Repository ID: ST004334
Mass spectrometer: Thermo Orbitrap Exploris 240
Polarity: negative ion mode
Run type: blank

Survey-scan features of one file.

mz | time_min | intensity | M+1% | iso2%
132.868 | 10.29 | 2.5e5 | - | -
141.017 | 10.33 | 2.3e6 | 4 | 1
217.003 | 10.36 | 5.9e5 | 6 | 1
89.025 | 10.36 | 4.3e5 | - | -
112.986 | 10.42 | 1.9e5 | - | -
174.993 | 10.42 | 1.1e5 | 3 | -
89.024 | 10.46 | 4.4e5 | - | -
94.981 | 10.52 | 4.0e5 | - | -
188.940 | 10.52 | 2.8e5 | - | -
99.006 | 10.52 | 2.6e5 | - | -
181.010 | 10.52 | 1.3e5 | - | -
204.914 | 10.52 | 1.0e5 | - | -
121.030 | 10.58 | 3.3e5 | - | -
204.971 | 10.58 | 1.6e5 | - | -
165.020 | 10.58 | 1.6e5 | - | -
307.140 | 10.58 | 1.2e5 | 10 | -
89.024 | 10.62 | 4.2e5 | - | -
228.932 | 10.68 | 1.7e5 | - | -
125.900 | 10.84 | 1.5e5 | - | -
188.940 | 10.87 | 2.9e5 | - | -
123.902 | 10.87 | 2.0e5 | - | -
121.030 | 10.94 | 3.0e5 | - | -
94.981 | 10.97 | 6.5e5 | - | -
194.906 | 10.97 | 2.4e5 | - | -
171.139 | 10.97 | 1.7e5 | 9 | -
121.030 | 11.00 | 2.9e5 | - | -
181.072 | 11.00 | 1.3e5 | - | -
199.171 | 11.04 | 1.2e5 | 10 | -
119.017 | 11.07 | 2.0e5 | - | -
123.902 | 11.13 | 2.1e5 | - | -
196.995 | 11.13 | 1.5e5 | - | -
89.024 | 11.16 | 4.3e5 | - | -
119.017 | 11.16 | 1.9e5 | - | -
171.139 | 11.16 | 1.8e5 | - | -
172.958 | 11.20 | 4.3e5 | - | -
181.072 | 11.20 | 3.0e5 | 5 | -
204.971 | 11.20 | 1.4e5 | - | -
94.981 | 11.26 | 6.2e5 | - | -
188.940 | 11.32 | 2.8e5 | - | -
119.017 | 11.32 | 1.9e5 | - | -
112.986 | 11.32 | 1.7e5 | - | -
228.932 | 11.39 | 1.6e5 | - | -
196.995 | 11.39 | 1.5e5 | - | -
171.139 | 11.42 | 1.7e5 | - | -
89.024 | 11.55 | 4.2e5 | - | -
121.030 | 11.55 | 2.9e5 | - | -
204.971 | 11.55 | 1.5e5 | - | -
141.017 | 11.58 | 1.3e6 | - | -
123.902 | 11.58 | 2.1e5 | - | -
172.958 | 11.61 | 4.5e5 | - | -
194.906 | 11.61 | 2.7e5 | - | -
234.976 | 11.64 | 1.2e5 | - | -
94.981 | 11.68 | 5.8e5 | - | -
119.017 | 11.71 | 1.7e5 | - | -
112.986 | 11.71 | 1.7e5 | - | -
94.981 | 11.74 | 5.8e5 | - | -
89.024 | 11.74 | 4.0e5 | - | -
194.906 | 11.74 | 3.6e5 | - | -
188.940 | 11.74 | 2.5e5 | - | -
204.971 | 11.74 | 1.5e5 | - | -
141.017 | 11.77 | 1.3e6 | - | -
94.981 | 11.80 | 5.6e5 | - | -
89.025 | 11.80 | 3.9e5 | - | -
228.932 | 11.83 | 1.4e5 | - | -
116.929 | 11.86 | 1.8e5 | - | -
123.902 | 11.90 | 2.1e5 | - | -
119.017 | 11.90 | 1.7e5 | - | -
171.139 | 11.90 | 1.6e5 | - | -
181.010 | 11.90 | 1.2e5 | - | -
172.958 | 11.93 | 4.8e5 | - | -
194.906 | 11.93 | 4.8e5 | - | -
112.986 | 11.93 | 1.7e5 | - | -
141.017 | 11.99 | 1.4e6 | - | -
89.024 | 11.99 | 4.0e5 | - | -
94.981 | 12.06 | 5.6e5 | - | -
121.030 | 12.06 | 2.7e5 | - | -
123.902 | 12.09 | 2.2e5 | - | -
147.947 | 12.13 | 1.3e5 | - | -
234.976 | 12.13 | 1.3e5 | - | -
172.958 | 12.16 | 4.9e5 | - | -
89.024 | 12.20 | 4.3e5 | - | -
112.986 | 12.27 | 1.8e5 | - | -
121.030 | 12.37 | 2.9e5 | - | -
89.024 | 12.45 | 4.5e5 | - | -
117.020 | 12.51 | 1.7e5 | - | -
171.139 | 12.58 | 1.6e5 | - | -
116.929 | 12.65 | 3.1e5 | - | -
228.932 | 12.65 | 1.6e5 | 2 | -
119.017 | 12.69 | 1.8e5 | - | -
94.981 | 12.72 | 6.4e5 | - | -
188.940 | 12.72 | 2.7e5 | - | -
155.002 | 12.72 | 1.8e5 | - | -
194.906 | 12.79 | 9.1e5 | - | -
121.030 | 12.79 | 3.0e5 | - | -
196.994 | 12.79 | 1.5e5 | - | -
103.004 | 12.82 | 2.0e5 | - | -
270.943 | 12.82 | 1.1e5 | - | -
141.017 | 12.86 | 1.8e6 | - | -
123.902 | 12.89 | 2.4e5 | - | -
204.971 | 12.89 | 1.8e5 | - | -
125.900 | 12.89 | 1.8e5 | - | -
246.981 | 12.89 | 1.0e5 | - | -
99.006 | 12.92 | 2.7e5 | - | -
234.976 | 13.02 | 1.8e5 | - | -
181.010 | 13.02 | 1.4e5 | - | -
205.072 | 13.06 | 1.3e5 | 6 | -
194.906 | 13.09 | 9.3e5 | - | -
172.958 | 13.09 | 6.2e5 | - | -
201.026 | 13.09 | 3.3e5 | - | -
99.007 | 13.16 | 2.6e5 | 1 | -
141.017 | 13.19 | 1.7e6 | - | -
116.929 | 13.19 | 5.3e5 | - | -
201.026 | 13.19 | 3.2e5 | - | -
240.871 | 13.19 | 1.7e5 | - | -
238.870 | 13.19 | 1.1e5 | - | -
237.871 | 13.19 | 1.0e5 | - | -
89.024 | 13.22 | 5.6e5 | - | -
194.906 | 13.25 | 1.5e6 | - | -
121.030 | 13.25 | 3.0e5 | - | -
99.006 | 13.25 | 2.7e5 | - | -
196.994 | 13.25 | 1.6e5 | - | -
236.953 | 13.25 | 1.6e5 | - | -
112.986 | 13.25 | 1.5e5 | - | -
172.958 | 13.28 | 7.0e5 | - | -
155.002 | 13.28 | 2.0e5 | - | -
147.947 | 13.28 | 1.5e5 | - | -
96.960 | 13.32 | 1.4e5 | - | -
94.981 | 13.35 | 4.9e5 | - | -
217.003 | 13.38 | 2.4e5 | - | -
196.994 | 13.45 | 1.7e5 | - | -
201.026 | 13.48 | 3.6e5 | 3 | 12
234.976 | 13.48 | 1.8e5 | - | -
204.971 | 13.51 | 1.3e5 | - | -
188.940 | 13.58 | 1.4e5 | - | -
116.929 | 13.68 | 8.1e5 | - | -
194.906 | 13.74 | 4.5e6 | 0 | 6
116.929 | 13.74 | 1.4e6 | - | -
172.958 | 13.74 | 8.6e5 | - | -
195.906 | 13.74 | 7.3e5 | 7 | 2
272.884 | 13.74 | 6.5e5 | - | -
236.953 | 13.74 | 4.3e5 | - | -
96.970 | 13.74 | 2.8e5 | - | -
192.912 | 13.74 | 2.3e5 | - | -
196.994 | 13.74 | 1.8e5 | - | -
154.948 | 13.74 | 1.6e5 | - | -
117.929 | 13.74 | 1.5e5 | - | -
273.883 | 13.77 | 1.3e5 | 5 | 5
94.981 | 13.80 | 7.9e5 | - | -
191.020 | 13.86 | 3.5e5 | - | -
88.988 | 13.86 | 1.1e5 | - | -
196.895 | 13.89 | 3.8e5 | - | -
178.973 | 13.92 | 2.4e5 | - | -
274.873 | 13.92 | 1.8e5 | - | -
96.970 | 13.96 | 2.2e6 | - | -
94.981 | 13.96 | 9.4e5 | - | -
176.936 | 13.96 | 1.7e5 | - | -
89.024 | 14.02 | 1.1e6 | - | -
121.030 | 14.02 | 3.2e5 | - | -
174.947 | 14.05 | 8.6e5 | - | -
123.902 | 14.05 | 2.7e5 | - | -
125.900 | 14.05 | 1.8e5 | - | -
96.970 | 14.08 | 2.3e6 | - | -
78.959 | 14.08 | 2.9e5 | - | -
314.881 | 14.08 | 1.1e5 | - | -
155.002 | 14.11 | 3.5e5 | - | -
141.017 | 14.20 | 8.8e5 | - | -
147.947 | 14.20 | 1.7e5 | 3 | -
114.936 | 14.20 | 1.3e5 | - | -
125.900 | 14.29 | 1.9e5 | - | -
94.981 | 14.35 | 1.1e6 | - | -
78.959 | 14.38 | 2.6e5 | - | -
174.947 | 14.41 | 8.9e5 | - | -
121.030 | 14.44 | 3.1e5 | - | -
283.265 | 14.44 | 1.7e5 | 15 | -
141.017 | 14.53 | 9.5e5 | - | -
125.900 | 14.53 | 1.9e5 | - | -
179.038 | 14.53 | 1.1e5 | - | -
94.981 | 14.66 | 1.1e6 | - | -
125.900 | 14.75 | 1.9e5 | - | -
155.002 | 14.78 | 3.4e5 | - | -
178.973 | 14.78 | 2.3e5 | - | -
172.958 | 14.81 | 5.8e5 | - | -
96.970 | 14.91 | 1.7e6 | - | -
141.017 | 14.91 | 1.1e6 | - | -
172.958 | 14.94 | 6.1e5 | - | -
96.970 | 15.08 | 1.8e6 | - | -
194.906 | 15.22 | 1.6e6 | - | -
174.947 | 15.22 | 1.4e6 | - | -
155.002 | 15.22 | 3.6e5 | - | -
196.895 | 15.22 | 3.4e5 | - | -
119.017 | 15.22 | 2.6e5 | 2 | -
191.020 | 15.22 | 2.5e5 | - | -
176.936 | 15.22 | 2.2e5 | - | -
116.929 | 15.24 | 1.8e5 | - | -
94.981 | 15.27 | 1.2e6 | - | -
194.946 | 15.27 | 4.0e5 | - | -
112.986 | 15.27 | 2.0e5 | - | -
96.970 | 15.32 | 2.1e6 | - | -
330.902 | 15.37 | 4.6e5 | - | -
252.925 | 15.39 | 1.2e6 | - | -
